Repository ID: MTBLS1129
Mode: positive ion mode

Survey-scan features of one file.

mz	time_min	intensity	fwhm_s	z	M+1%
272.936	6.75	3.9e3	4	-	-
752.515	6.75	3.1e3	5	-	-
125.082	6.76	5.8e3	3	-	-
590.424	6.76	7.5e3	5	1	34
604.405	6.76	6.0e3	4	1	31
301.076	6.76	4.1e3	8	-	-
413.268	6.76	4.1e3	8	-	-
494.320	6.77	1.1e4	6	-	-
627.540	6.77	5.7e3	3	-	-
788.603	6.77	3.0e3	3	-	-
582.370	6.77	3.0e3	19	-	-
232.927	6.77	4.0e3	12	-	-
546.398	6.78	7.5e3	4	1	29
400.274	6.78	4.2e3	8	2	42
115.963	6.79	8.1e3	117	-	-
512.305	6.79	4.0e3	3	-	-
534.389	6.79	3.2e3	7	-	-
502.373	6.79	4.6e3	2	-	-
485.231	6.79	3.0e3	3	-	-
536.370	6.80	1.8e4	4	-	-
125.085	6.80	6.4e3	5	-	-
255.945	6.80	5.8e3	7	-	-
394.269	6.80	4.6e3	3	1	26
560.381	6.80	4.5e3	6	1	35
261.130	6.80	4.0e3	4	-	-
287.662	6.80	3.8e3	4	-	-
507.327	6.80	3.7e3	3	-	-
231.904	6.80	3.2e3	3	-	-
124.960	6.80	3.1e3	18	-	-
160.986	6.80	3.0e3	23	-	-
450.287	6.80	4.4e3	4	-	-
644.373	6.80	4.2e3	5	-	-
226.157	6.81	3.4e3	2	-	-
538.340	6.81	3.2e3	4	-	-
126.990	6.81	3.0e3	8	-	-
239.966	6.82	4.4e3	8	-	-
282.903	6.82	2.9e3	15	-	-
360.362	6.83	1.2e4	3	1	28
419.276	6.83	5.0e3	5	-	-
463.299	6.83	3.5e3	4	-	-
375.248	6.83	5.7e3	6	-	-
311.294	6.83	5.4e3	3	1	24
523.235	6.84	3.9e3	3	-	-
262.123	6.84	3.0e3	3	-	-
474.293	6.84	1.4e4	3	-	-
246.129	6.84	7.3e3	7	2	28
245.635	6.85	1.1e4	3	-	-
447.217	6.85	5.5e3	4	-	-
516.355	6.85	4.3e3	4	-	-
391.284	6.85	3.3e3	2	-	-
450.356	6.85	2.1e4	3	1	26
574.386	6.85	6.3e3	4	1	35
313.274	6.85	5.7e3	8	1	24
722.514	6.85	4.3e3	5	1	52
400.273	6.86	3.9e3	4	-	-
324.291	6.86	3.1e3	3	-	-
261.133	6.86	6.4e3	1	-	-
496.377	6.87	3.9e3	3	-	-
788.605	6.87	3.7e3	4	-	-
810.592	6.87	3.4e3	22	-	-
260.638	6.88	2.2e4	3	-	-
520.272	6.88	1.1e4	3	1	25
477.227	6.88	9.2e3	3	-	-
369.122	6.88	3.1e3	4	-	-
279.096	6.88	1.1e4	4	-	-
480.307	6.88	6.7e3	3	1	17
472.357	6.88	3.3e3	7	-	-
518.257	6.88	3.0e3	5	-	-
476.371	6.89	6.8e3	3	1	30
454.609	6.89	3.0e3	2	-	-
184.073	6.90	9.2e3	5	-	-
490.329	6.90	5.2e3	4	-	-
323.638	6.90	4.3e3	4	-	-
562.327	6.90	4.2e3	3	1	33
364.253	6.90	3.1e3	5	-	-
524.607	6.90	7.8e3	3	-	-
290.669	6.90	3.1e3	4	-	-
354.280	6.90	3.1e3	3	-	-
608.321	6.91	8.7e3	4	1	35
240.096	6.91	3.0e3	3	-	-
437.197	6.91	3.0e3	3	-	-
312.362	6.91	1.1e4	3	-	-
450.284	6.92	3.9e3	3	-	-
788.617	6.92	3.4e3	6	-	-
450.291	6.92	4.5e3	14	-	-
400.378	6.94	1.8e4	3	1	27
398.762	6.94	4.2e3	30	-	-
494.318	6.94	4.1e3	7	-	-
538.343	6.94	3.2e3	6	-	-
185.115	6.95	5.9e3	24	-	-
762.599	6.95	4.2e3	3	-	-
301.074	6.95	4.0e3	14	-	-
343.789	6.95	3.4e3	12	-	-
790.549	6.95	2.9e3	4	-	-
117.959	6.95	3.4e3	150	-	-
437.191	6.95	3.2e3	25	-	-
225.911	6.96	9.2e3	28	-	-
217.104	6.96	5.8e3	30	-	-
246.129	6.96	3.9e3	2	-	-
362.237	6.96	3.8e3	17	-	-
445.331	6.96	3.0e3	13	-	-
478.328	6.96	1.3e4	5	-	-
603.533	6.96	5.5e3	32	-	-
337.104	6.96	3.8e3	16	-	-
182.962	6.96	3.5e3	29	-	-
124.963	6.96	3.1e3	2	-	-
309.203	6.97	8.5e3	3	1	19
343.287	6.97	7.6e3	10	1	18
184.003	6.97	5.3e3	2	-	-
297.241	6.97	3.8e3	5	-	-
272.933	6.97	3.2e3	9	-	-
627.533	6.97	6.7e3	31	1	46
149.082	6.97	3.8e3	31	-	-
480.404	6.98	2.1e4	4	1	30
391.775	6.98	3.5e3	8	-	-
508.338	6.98	2.9e3	3	-	-
546.483	6.99	8.8e3	9	-	-
441.185	6.99	8.2e3	3	-	-
229.139	6.99	4.3e3	34	-	-
425.426	7.00	4.8e3	2	-	-
752.514	7.00	4.0e3	19	-	-
448.291	7.00	1.2e4	3	-	-
766.571	7.00	8.8e3	3	1	38
550.386	7.00	7.7e3	4	1	27
804.549	7.00	7.3e3	3	1	40
572.368	7.00	6.8e3	2	-	-
588.257	7.00	6.3e3	3	-	-
828.546	7.00	6.1e3	3	1	46
329.157	7.00	5.0e3	3	-	-
798.535	7.00	4.7e3	3	-	-
893.553	7.00	4.6e3	2	-	-
832.577	7.00	4.0e3	6	-	-
620.193	7.00	4.0e3	3	1	39
754.533	7.00	3.9e3	2	-	-
605.243	7.00	3.9e3	4	-	-
495.233	7.00	3.6e3	4	-	-
865.527	7.00	3.5e3	2	1	58
628.383	7.00	3.5e3	4	-	-
835.660	7.00	3.1e3	3	-	-
151.034	7.01	6.4e3	16	-	-
159.028	7.01	3.3e3	4	-	-
566.275	7.02	2.0e4	3	1	29
867.535	7.02	8.1e3	3	1	56
583.267	7.02	6.4e3	3	-	-
302.614	7.02	5.2e3	4	-	-
367.184	7.02	4.0e3	4	-	-
579.270	7.02	3.3e3	4	-	-
611.921	7.02	3.0e3	4	2	69
464.531	7.02	1.8e4	3	-	-
483.945	7.02	1.6e4	3	-	-
502.297	7.02	1.4e4	3	-	-
518.256	7.02	1.4e4	5	-	-
421.270	7.02	1.3e4	5	-	-
985.607	7.02	1.2e4	3	1	56
261.650	7.02	1.1e4	4	-	-
500.244	7.02	1.0e4	4	-	-
600.478	7.02	8.5e3	1	1	37
493.809	7.02	7.5e3	3	2	99
760.926	7.02	6.2e3	3	2	84
252.649	7.02	6.2e3	4	2	48
762.595	7.02	6.1e3	6	-	-
512.281	7.02	5.8e3	2	2	79
443.250	7.02	5.2e3	6	-	-
529.252	7.02	5.0e3	3	-	-
940.529	7.02	4.0e3	3	1	50
486.784	7.02	3.9e3	3	-	-
958.541	7.02	3.3e3	3	-	-
640.421	7.02	3.0e3	4	-	-
273.163	7.03	1.4e4	4	-	-
290.139	7.03	8.2e3	5	-	-
520.770	7.03	7.6e3	4	1	27
459.216	7.03	4.5e3	5	-	-
271.980	7.03	4.8e3	2	-	-
502.796	7.03	4.1e3	3	-	-
270.622	7.03	3.7e3	3	-	-
273.670	7.04	9.8e3	1	2	47
541.293	7.04	8.9e3	4	2	54
533.306	7.04	6.8e3	2	1	26
781.949	7.04	5.6e3	3	2	88
514.332	7.04	1.9e4	3	2	65
531.307	7.04	1.1e4	3	2	62
500.799	7.05	4.8e3	3	-	-
794.987	7.05	4.8e3	3	2	89
491.794	7.05	4.6e3	3	2	53
510.768	7.05	2.9e3	3	-	-
282.673	7.05	2.1e4	4	2	29
627.470	7.05	2.1e4	3	1	28
526.173	7.05	1.8e4	3	-	-
273.674	7.05	1.1e4	3	2	41
442.387	7.05	1.1e4	3	1	27
805.522	7.05	8.6e3	3	-	-
291.651	7.05	5.6e3	3	-	-
549.361	7.05	5.5e3	4	-	-
274.171	7.05	4.8e3	3	-	-
839.523	7.05	4.8e3	3	2	85
468.438	7.05	4.6e3	3	1	33
312.157	7.05	3.4e3	3	-	-
532.809	7.05	3.0e3	3	-	-
530.374	7.06	1.2e4	3	-	-
805.026	7.06	1.1e4	3	2	79
294.189	7.06	1.1e4	4	2	49
552.329	7.06	1.1e4	3	2	55
528.918	7.06	8.4e3	3	-	-
311.162	7.06	7.7e3	4	2	34
808.026	7.06	6.7e3	3	1	74
291.646	7.06	6.2e3	3	1	24
593.345	7.06	3.8e3	5	-	-
272.656	7.06	3.5e3	3	-	-
159.946	7.06	3.2e3	6	-	-
331.625	7.06	3.1e3	5	-	-
646.277	7.06	1.7e4	5	1	47
323.638	7.06	1.3e4	5	2	30
535.355	7.06	1.1e4	3	2	99
554.332	7.06	8.6e3	3	2	65
546.894	7.06	6.3e3	2	-	-
303.192	7.06	6.2e3	4	2	44
283.661	7.06	5.3e3	3	-	-
370.367	7.06	4.4e3	4	-	-
388.206	7.06	3.6e3	4	-	-
625.311	7.07	1.3e4	4	-	-
614.336	7.07	7.9e3	4	1	33
626.302	7.07	7.7e3	5	-	-
291.170	7.07	7.0e3	3	-	-
315.649	7.07	5.4e3	5	2	45
630.301	7.07	5.3e3	4	-	-
632.942	7.07	3.3e3	6	2	70
585.834	7.07	3.2e3	4	2	58
592.345	7.07	9.7e3	4	-	-
324.144	7.07	4.3e3	3	-	-
512.415	7.07	3.1e3	4	-	-
600.401	7.08	6.5e3	3	1	33
332.624	7.08	6.0e3	4	2	39
735.413	7.08	3.6e3	4	1	50
355.281	7.09	1.6e4	3	1	23
354.280	7.09	3.1e3	5	-	-
546.469	7.09	8.8e3	5	-	-
570.468	7.10	2.9e3	3	-	-
369.345	7.10	3.5e3	3	-	-
614.495	7.10	3.4e3	3	1	42
400.276	7.11	4.4e3	4	-	-
441.297	7.12	4.7e3	4	1	27
297.241	7.12	4.5e3	4	-	-
385.293	7.12	3.8e3	4	-	-
549.249	7.12	3.0e3	6	-	-
475.279	7.13	1.4e4	8	1	24
530.320	7.13	1.0e4	4	1	26
367.318	7.13	4.4e3	4	1	36
339.288	7.13	8.9e3	9	1	25
490.329	7.13	4.3e3	4	-	-
425.266	7.14	9.4e3	1	-	-
214.917	7.14	8.4e3	8	-	-
400.269	7.14	4.4e3	4	-	-
445.333	7.14	3.1e3	8	-	-
294.670	7.14	1.7e4	3	2	33
428.334	7.14	5.0e3	11	-	-
403.286	7.14	4.7e3	3	-	-
311.254	7.14	3.4e3	3	-	-
344.260	7.14	3.1e3	3	-	-
294.673	7.15	1.7e4	4	2	32
550.624	7.15	3.6e3	3	-	-
634.335	7.15	3.5e3	4	1	44
488.357	7.15	2.1e4	7	-	-
372.272	7.15	7.0e3	29	-	-
371.766	7.15	6.2e3	64	-	-
167.012	7.15	5.2e3	10	-	-
412.776	7.15	4.9e3	12	-	-
752.522	7.16	3.8e3	5	-	-
450.304	7.16	6.1e3	3	-	-
337.100	7.16	3.5e3	5	-	-
362.239	7.16	3.4e3	8	-	-
399.769	7.17	9.9e3	31	1	26
337.105	7.17	4.0e3	7	-	-
472.361	7.17	3.4e3	14	-	-
413.276	7.17	5.9e3	3	-	-
706.588	7.17	5.4e3	21	-	-
229.139	7.17	5.0e3	5	-	-
400.276	7.18	4.0e3	2	-	-
628.530	7.19	4.8e3	8	-	-
285.221	7.20	6.0e3	3	1	23
359.151	7.20	5.9e3	3	-	-
325.198	7.20	3.9e3	3	1	34
341.178	7.20	2.0e4	3	1	20
388.393	7.21	6.3e3	3	1	32
867.539	7.21	1.3e4	5	1	44
484.250	7.21	1.1e4	4	-	-
828.545	7.21	9.7e3	7	-	-
534.301	7.21	8.0e3	4	1	35
450.327	7.21	7.0e3	3	-	-
893.553	7.21	6.2e3	5	1	46
768.573	7.21	5.7e3	9	-	-
832.578	7.21	5.4e3	5	-	-
752.517	7.21	4.9e3	15	-	-
741.529	7.21	4.9e3	6	-	-
632.428	7.21	3.8e3	6	-	-
757.553	7.21	3.4e3	8	-	-
507.236	7.21	2.9e3	4	-	-
525.260	7.21	2.9e3	4	-	-
735.416	7.22	1.1e4	3	1	47
392.288	7.22	9.0e3	4	1	23
300.289	7.22	8.8e3	3	1	19
502.259	7.22	7.2e3	4	1	23
244.654	7.22	4.5e3	3	-	-
778.533	7.22	4.4e3	6	-	-
805.549	7.22	3.8e3	6	-	-
953.616	7.22	3.2e3	3	1	60
796.514	7.22	3.2e3	9	-	-
603.924	7.22	3.0e3	5	-	-
565.263	7.22	3.0e3	8	-	-
522.248	7.22	1.9e4	4	1	30
312.324	7.22	1.4e4	4	1	22
448.317	7.22	1.4e4	3	-	-
488.538	7.22	1.1e4	3	-	-
467.934	7.22	9.6e3	3	-	-
969.593	7.22	9.5e3	3	1	48
798.536	7.22	7.3e3	5	1	35
477.312	7.22	6.5e3	3	2	48
261.643	7.22	6.1e3	5	-	-
931.650	7.22	5.7e3	3	1	45
463.259	7.22	5.4e3	5	-	-
865.522	7.22	5.2e3	5	1	56
282.140	7.22	4.7e3	3	-	-
666.474	7.22	4.3e3	14	1	32
423.284	7.22	3.9e3	3	-	-
811.596	7.22	3.7e3	7	-	-
987.565	7.22	3.4e3	3	-	-
751.399	7.22	3.3e3	4	-	-
271.616	7.22	3.3e3	5	-	-
486.806	7.22	3.1e3	3	-	-
274.168	7.22	3.1e3	3	-	-
604.199	7.22	3.0e3	6	-	-
445.268	7.23	2.0e4	4	1	22
282.635	7.23	1.0e4	8	2	45
567.270	7.23	6.1e3	4	-	-
265.170	7.23	5.3e3	4	2	53
931.640	7.23	5.2e3	3	-	-
666.480	7.23	4.2e3	5	1	33
551.286	7.23	3.9e3	3	1	42
504.777	7.23	3.1e3	3	-	-
530.358	7.24	1.8e4	3	1	26
456.620	7.24	9.0e3	2	-	-
733.396	7.25	5.9e3	2	1	44
273.663	7.25	3.5e3	3	-	-
604.428	7.25	3.3e3	11	-	-
767.403	7.25	3.1e3	2	1	47
379.282	7.25	5.7e3	3	-	-
401.263	7.25	4.8e3	4	-	-
274.673	7.26	5.7e3	3	2	33
549.293	7.26	4.9e3	8	-	-
504.396	7.26	3.7e3	3	-	-
548.295	7.27	2.2e4	11	1	23
485.112	7.27	1.7e4	3	1	36
564.262	7.27	8.3e3	9	-	-
282.277	7.27	3.7e3	4	-	-
445.122	7.27	3.5e3	3	-	-
496.339	7.27	3.0e3	5	-	-
354.286	7.27	4.7e3	46	-	-
547.488	7.28	5.9e3	25	-	-
317.176	7.28	7.1e3	3	1	19
335.149	7.28	4.4e3	4	-	-
412.776	7.29	4.5e3	3	-	-
362.237	7.29	3.3e3	18	-	-
537.342	7.30	1.1e4	3	-	-
261.130	7.30	5.7e3	6	-	-
338.339	7.30	3.4e3	14	-	-
751.410	7.30	1.5e4	3	1	45
134.117	7.30	4.8e3	29	-	-
450.301	7.30	4.5e3	3	-	-
340.393	7.31	6.1e3	4	-	-
515.338	7.31	3.5e3	2	-	-
514.326	7.31	1.1e4	4	-	-
383.278	7.31	3.6e3	8	-	-
508.432	7.32	5.2e3	3	-	-
245.224	7.32	8.0e3	3	-	-
319.191	7.32	4.0e3	5	-	-
534.389	7.32	3.5e3	14	-	-
391.776	7.32	3.0e3	7	-	-
197.620	7.32	2.9e3	3	-	-
263.237	7.33	1.6e4	3	1	20
377.265	7.33	1.6e4	3	1	20
337.272	7.33	1.5e4	3	-	-
355.283	7.33	9.1e3	4	1	31
439.235	7.33	8.9e3	3	1	28
413.268	7.33	6.7e3	13	-	-
538.342	7.33	3.4e3	18	-	-
536.412	7.33	3.4e3	4	-	-
437.192	7.34	3.9e3	16	-	-
538.335	7.34	3.3e3	2	-	-
788.614	7.35	7.6e3	24	-	-
733.400	7.35	6.9e3	3	1	45
143.959	7.35	6.8e3	33	-	-
762.595	7.35	8.9e3	2	-	-
185.113	7.35	5.4e3	26	-	-
311.255	7.35	3.3e3	6	-	-
460.272	7.35	3.0e3	11	-	-
413.264	7.36	7.2e3	3	-	-
383.204	7.36	3.6e3	5	-	-
280.095	7.36	3.4e3	6	-	-
813.679	7.36	3.3e3	11	-	-
344.257	7.36	3.6e3	4	-	-
326.306	7.37	6.2e3	4	-	-
